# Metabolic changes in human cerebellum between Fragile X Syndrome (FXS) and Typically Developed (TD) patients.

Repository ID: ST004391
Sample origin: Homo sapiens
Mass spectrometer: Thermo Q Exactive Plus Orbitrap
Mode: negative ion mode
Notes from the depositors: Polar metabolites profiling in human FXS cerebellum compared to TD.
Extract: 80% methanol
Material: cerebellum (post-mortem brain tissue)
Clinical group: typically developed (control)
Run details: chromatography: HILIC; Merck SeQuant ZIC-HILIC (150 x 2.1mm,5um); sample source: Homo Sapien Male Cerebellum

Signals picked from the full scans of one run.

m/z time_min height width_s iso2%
147.067 14.11 9.5e4 26 -
198.078 14.11 8.1e4 9 -
146.071 14.11 6.6e4 7 -
184.062 14.11 4.4e4 12 -
116.932 14.11 3.2e4 26 -
74.992 14.11 2.9e4 20 -
83.024 14.16 1.7e5 6 -
143.070 14.16 1.7e5 65 -
131.035 14.18 8.8e4 4 -
126.030 14.18 2.9e4 35 -
127.014 14.18 2.8e4 25 -
183.967 14.21 2.9e4 80 -
129.055 14.23 1.9e5 51 -
216.853 14.23 6.4e4 170 -
194.876 14.23 3.5e4 138 -
155.070 14.23 3.4e4 123 -
115.920 14.23 2.8e4 16 -
94.992 14.25 1.9e5 52 -
118.926 14.25 1.3e5 36 -
170.899 14.25 4.4e4 138 -
190.858 14.25 4.3e4 128 -
141.055 14.25 3.0e4 77 -
148.051 14.28 2.4e5 25 -
133.051 14.28 1.3e5 13 -
157.051 14.28 1.3e5 25 -
118.040 14.28 1.1e5 26 -
130.040 14.28 1.1e5 25 -
186.078 14.28 1.0e5 25 -
187.062 14.28 7.5e4 32 -
173.046 14.28 5.7e4 19 -
214.073 14.28 4.4e4 22 -
210.078 14.28 4.0e4 17 -
135.055 14.28 3.8e4 29 -
213.089 14.28 3.8e4 15 -
225.089 14.28 3.7e4 12 -
174.078 14.28 3.6e4 12 -
202.890 14.28 3.5e4 30 -
212.094 14.28 3.4e4 15 -
116.923 14.28 3.2e4 10 -
243.100 14.28 2.9e4 6 -
228.089 14.28 3.7e4 12 -
122.035 14.30 2.6e5 15 -
92.024 14.30 2.0e5 15 -
134.035 14.30 1.9e5 17 -
121.051 14.30 1.7e5 13 -
131.035 14.30 1.6e5 13 -
107.024 14.30 1.5e5 13 -
82.028 14.30 1.5e5 13 -
175.062 14.30 1.4e5 17 -
124.050 14.30 1.4e5 12 -
120.056 14.30 1.3e5 26 -
159.067 14.30 1.3e5 26 -
108.019 14.30 1.2e5 12 -
110.035 14.30 1.2e5 12 -
125.034 14.30 1.2e5 15 -
93.008 14.30 8.8e4 12 -
149.046 14.30 8.8e4 25 -
152.046 14.30 8.2e4 12 -
164.046 14.30 7.8e4 13 -
177.077 14.30 7.7e4 15 -
160.051 14.30 7.6e4 17 -
202.073 14.30 7.5e4 25 -
172.062 14.30 7.3e4 26 -
138.030 14.30 6.7e4 10 -
216.089 14.30 6.6e4 13 -
138.066 14.30 6.6e4 13 -
150.030 14.30 6.4e4 12 -
166.061 14.30 6.3e4 15 -
139.050 14.30 6.0e4 15 -
201.077 14.30 5.8e4 13 -
140.045 14.30 5.5e4 13 -
123.019 14.30 5.2e4 13 -
134.071 14.30 5.1e4 15 -
133.040 14.30 4.9e4 13 -
178.061 14.30 4.9e4 7 -
191.057 14.30 4.8e4 19 -
137.046 14.30 4.8e4 7 -
135.030 14.30 4.8e4 10 -
205.073 14.30 4.7e4 9 -
188.057 14.30 4.6e4 16 -
151.062 14.30 4.1e4 10 -
200.094 14.30 4.1e4 19 -
98.035 14.30 3.9e4 9 -
116.024 14.30 3.9e4 15 -
151.050 14.30 3.2e4 33 -
162.078 14.30 3.2e4 12 -
108.055 14.30 3.2e4 12 -
203.093 14.30 3.0e4 13 -
177.041 14.30 2.9e4 9 -
232.084 14.30 2.9e4 6 -
123.044 14.33 1.2e5 138 -
216.869 14.33 5.0e4 168 -
97.028 14.35 4.4e4 12 -
148.051 14.37 2.2e5 9 -
163.062 14.37 1.9e5 26 -
91.029 14.37 1.6e5 4 -
105.045 14.37 1.1e5 15 -
150.066 14.37 1.1e5 20 -
144.056 14.37 6.0e4 19 -
119.024 14.37 5.8e4 15 -
146.035 14.37 5.3e4 17 -
158.046 14.37 4.7e4 9 -
160.062 14.37 4.1e4 10 -
165.077 14.37 3.9e4 10 -
135.067 14.37 3.1e4 12 -
109.941 14.37 3.1e4 17 -
127.014 14.37 3.0e4 17 -
133.059 14.37 3.0e4 17 -
162.066 14.40 1.1e5 15 -
189.077 14.40 9.8e4 16 -
190.073 14.40 6.2e4 15 -
191.093 14.40 3.2e4 13 -
164.082 14.40 2.9e4 12 -
196.903 14.40 2.8e4 28 -
114.950 14.40 2.8e4 62 -
100.984 14.42 1.8e5 28 -
193.072 14.42 3.5e4 7 -
118.950 14.42 3.4e4 81 -
114.933 14.45 2.0e5 6 -
168.049 14.50 3.4e4 113 -
80.964 14.54 2.5e5 164 -
116.932 14.57 3.0e4 6 -
134.894 14.59 2.0e5 38 -
98.023 14.59 1.9e5 68 -
151.050 14.59 3.6e4 6 -
183.138 14.59 2.9e4 67 -
94.992 14.62 2.0e5 9 -
74.992 14.64 3.0e4 15 -
134.894 14.67 1.7e5 9 -
91.029 14.67 7.1e4 4 -
182.988 14.67 2.9e4 17 -
116.024 14.69 4.9e4 7 -
140.045 14.69 4.6e4 13 -
93.008 14.69 4.4e4 9 -
160.062 14.69 3.5e4 7 -
174.078 14.69 2.8e4 6 -
90.026 14.69 2.8e4 36 -
148.051 14.71 2.5e5 13 -
136.051 14.71 2.0e5 12 -
131.035 14.71 1.9e5 4 -
84.008 14.71 1.5e5 7 -
157.051 14.71 1.4e5 10 -
150.066 14.71 1.2e5 7 -
186.078 14.71 1.2e5 12 -
189.077 14.71 8.9e4 13 -
187.062 14.71 8.5e4 12 -
177.077 14.71 8.3e4 12 -
202.073 14.71 7.1e4 10 -
144.056 14.71 6.8e4 6 -
152.046 14.71 6.7e4 12 -
160.051 14.71 6.2e4 13 -
198.078 14.71 6.2e4 6 -
146.035 14.71 5.9e4 10 -
164.046 14.71 5.6e4 12 -
134.071 14.71 5.0e4 7 -
184.062 14.71 4.9e4 13 -
119.024 14.71 4.8e4 12 -
201.078 14.71 4.8e4 12 -
191.057 14.71 4.4e4 12 -
188.057 14.71 4.3e4 6 -
146.071 14.71 4.1e4 16 -
212.094 14.71 4.0e4 10 -
150.030 14.71 3.9e4 17 -
205.073 14.71 3.7e4 7 -
164.082 14.71 3.7e4 10 -
133.040 14.71 3.7e4 22 -
210.078 14.71 3.5e4 10 -
161.082 14.71 3.3e4 9 -
225.089 14.71 3.1e4 6 -
116.923 14.71 3.0e4 15 -
174.066 14.71 2.9e4 9 -
165.077 14.71 2.9e4 6 -
200.057 14.71 2.8e4 10 -
118.926 14.74 1.2e5 41 -
138.019 14.76 3.1e4 13 -
94.992 14.79 2.2e5 6 -
178.061 14.81 4.2e4 16 -
193.072 14.81 3.8e4 10 -
138.030 14.81 3.6e4 17 -
126.030 14.81 3.2e4 31 -
164.863 14.81 3.1e4 160 -
232.084 14.81 2.9e4 3 -
265.148 14.83 1.2e5 3 -
298.157 14.83 4.6e4 4 -
131.035 14.91 1.2e5 10 -
136.050 14.93 1.7e5 7 -
193.072 14.93 3.1e4 9 -
116.932 14.93 2.9e4 15 -
121.028 14.98 2.5e5 19 -
115.039 14.98 2.3e5 44 -
92.928 14.98 1.7e5 26 -
202.890 14.98 2.9e4 31 -
130.925 14.98 2.9e4 22 -
179.056 14.98 2.9e4 9 -
101.060 15.00 1.8e5 128 -
134.894 15.03 1.9e5 31 -
143.070 15.03 1.6e5 10 -
182.988 15.05 3.0e4 10 -
92.928 15.08 1.7e5 19 -
136.050 15.10 1.7e5 13 -
91.029 15.10 1.4e5 13 -
131.035 15.10 9.9e4 4 -
150.066 15.10 9.6e4 12 -
140.046 15.10 3.7e4 10 -
193.072 15.10 3.6e4 29 -
232.084 15.10 2.9e4 3 -
127.050 15.10 2.8e4 9 -
94.992 15.15 2.5e5 20 -
131.035 15.17 1.2e5 7 -
133.040 15.17 4.7e4 22 -
243.100 15.17 3.3e4 4 -
174.066 15.17 3.1e4 9 -
213.089 15.17 3.1e4 16 -
203.057 15.17 3.0e4 12 -
196.062 15.17 2.9e4 9 -
202.890 15.20 3.3e4 7 -
87.019 15.22 3.5e4 17 -
127.039 15.25 3.4e4 91 -
200.057 15.27 3.3e4 22 -
176.046 15.27 3.3e4 20 -
137.046 15.27 3.0e4 9 -
135.894 15.27 2.8e4 42 -
143.070 15.29 1.6e5 16 -
93.008 15.29 5.9e4 25 -
188.057 15.29 4.8e4 19 -
94.925 15.29 3.5e4 144 -
72.008 15.29 3.2e4 38 -
116.931 15.29 3.0e4 6 -
204.088 15.29 2.9e4 22 -
148.051 15.32 2.6e5 13 -
136.051 15.32 2.3e5 16 -
115.039 15.32 2.2e5 16 -
131.035 15.32 2.0e5 13 -
91.029 15.32 1.9e5 10 -
134.035 15.32 1.7e5 32 -
92.024 15.32 1.5e5 36 -
175.062 15.32 1.4e5 30 -
159.067 15.32 1.4e5 30 -
84.008 15.32 1.3e5 7 -
150.066 15.32 1.3e5 16 -
121.051 15.32 1.2e5 36 -
189.077 15.32 1.1e5 36 -
177.077 15.32 9.3e4 23 -
108.019 15.32 9.3e4 30 -
110.035 15.32 9.2e4 30 -
172.062 15.32 7.9e4 29 -
173.046 15.32 7.0e4 29 -
119.024 15.32 6.9e4 29 -
184.062 15.32 6.2e4 20 -
178.061 15.32 5.5e4 13 -
216.089 15.32 5.4e4 38 -
214.073 15.32 5.2e4 29 -
201.077 15.32 5.1e4 30 -
205.073 15.32 4.9e4 17 -
210.078 15.32 4.9e4 22 -
191.057 15.32 4.8e4 30 -
140.045 15.32 4.8e4 17 -
179.056 15.32 4.6e4 28 -
120.019 15.32 4.5e4 25 -
151.062 15.32 4.4e4 7 -
135.055 15.32 4.3e4 32 -
108.055 15.32 4.0e4 16 -
134.071 15.32 4.0e4 32 -
94.003 15.32 3.9e4 7 -
158.046 15.32 3.7e4 19 -
97.028 15.32 3.5e4 20 -
160.062 15.32 3.4e4 22 -
203.093 15.32 3.2e4 28 -
230.104 15.32 2.9e4 12 -
100.984 15.34 1.9e5 15 -
183.967 15.34 3.1e4 38 -
143.070 15.37 1.6e5 15 -
162.959 15.42 6.9e4 138 -
138.030 15.44 3.4e4 35 -
121.028 15.49 2.6e5 41 -
146.024 15.49 2.1e5 28 -
98.023 15.49 1.7e5 25 -
84.008 15.49 1.4e5 6 -
174.066 15.49 3.9e4 9 -
97.028 15.49 3.7e4 6 -
200.094 15.49 3.0e4 23 -
91.029 15.51 1.4e5 9 -
131.035 15.51 1.3e5 6 -
107.024 15.51 1.1e5 35 -
82.028 15.51 1.0e5 36 -
190.073 15.51 5.5e4 30 -
138.019 15.51 3.2e4 29 -
110.043 15.51 2.9e4 12 -
96.055 15.51 2.8e4 15 -
206.163 15.59 3.0e4 35 -
115.039 15.61 2.2e5 26 -
131.035 15.61 1.4e5 6 -
150.066 15.61 1.2e5 17 -
210.078 15.61 3.7e4 10 -
174.066 15.61 3.2e4 9 -
99.044 15.61 3.0e4 49 -
164.082 15.61 2.9e4 4 -
136.050 15.71 1.6e5 6 -
143.070 15.71 1.6e5 12 -
131.035 15.71 9.0e4 6 -
118.008 15.71 3.2e4 116 -
157.129 15.73 2.8e4 10 -
136.050 15.80 2.1e5 9 -
131.035 15.80 1.4e5 6 -
188.057 15.80 3.6e4 9 -
146.054 15.80 3.4e4 10 -
116.923 15.80 2.8e4 16 -
95.979 15.83 3.7e4 26 -
202.890 15.83 3.3e4 54 -
143.070 15.85 1.6e5 9 -
150.066 15.88 1.0e5 6 -
167.070 15.88 2.8e4 6 -
172.969 15.90 3.7e4 73 -
154.061 15.90 3.5e4 9 -
126.030 15.90 3.3e4 26 -
149.035 15.90 3.2e4 13 -
177.041 15.90 2.8e4 12 -
82.028 15.95 1.1e5 19 -
232.084 15.95 4.1e4 5 -
165.077 15.95 4.0e4 12 -
120.019 15.95 4.0e4 12 -
225.089 15.95 3.8e4 17 -
226.073 15.95 3.0e4 8 -
148.051 15.97 2.6e5 16 -
131.035 15.97 1.8e5 10 -
150.066 15.97 1.3e5 6 -
152.046 15.97 6.6e4 20 -
146.071 15.97 5.9e4 10 -
214.073 15.97 5.4e4 15 -
116.024 15.97 5.2e4 10 -
191.057 15.97 5.2e4 10 -
158.046 15.97 4.7e4 6 -
135.030 15.97 4.6e4 17 -
210.078 15.97 4.1e4 16 -
137.046 15.97 3.9e4 10 -
212.094 15.97 3.7e4 9 -
174.078 15.97 3.7e4 9 -
199.062 15.97 3.5e4 6 -
200.093 15.97 3.4e4 16 -
218.068 15.97 3.3e4 9 -
135.067 15.97 3.3e4 7 -
191.093 15.97 3.1e4 19 -
203.093 15.97 3.1e4 16 -
135.019 15.97 3.1e4 9 -
183.067 15.97 3.0e4 6 -
204.089 15.97 3.0e4 10 -
172.051 15.97 2.9e4 7 -
162.077 16.00 3.0e4 19 -
150.066 16.14 1.1e5 6 -
148.051 16.17 2.5e5 15 -
91.029 16.17 1.6e5 10 -
131.035 16.17 1.5e5 12 -
137.046 16.17 3.0e4 6 -
150.066 16.29 1.1e5 9 -
143.070 16.31 1.7e5 19 -
91.029 16.31 1.6e5 7 -
98.023 16.34 1.9e5 44 -
84.008 16.34 1.5e5 48 -
84.019 16.36 3.2e4 6 -
104.024 16.36 3.2e4 6 -
135.055 16.46 5.1e4 13 -
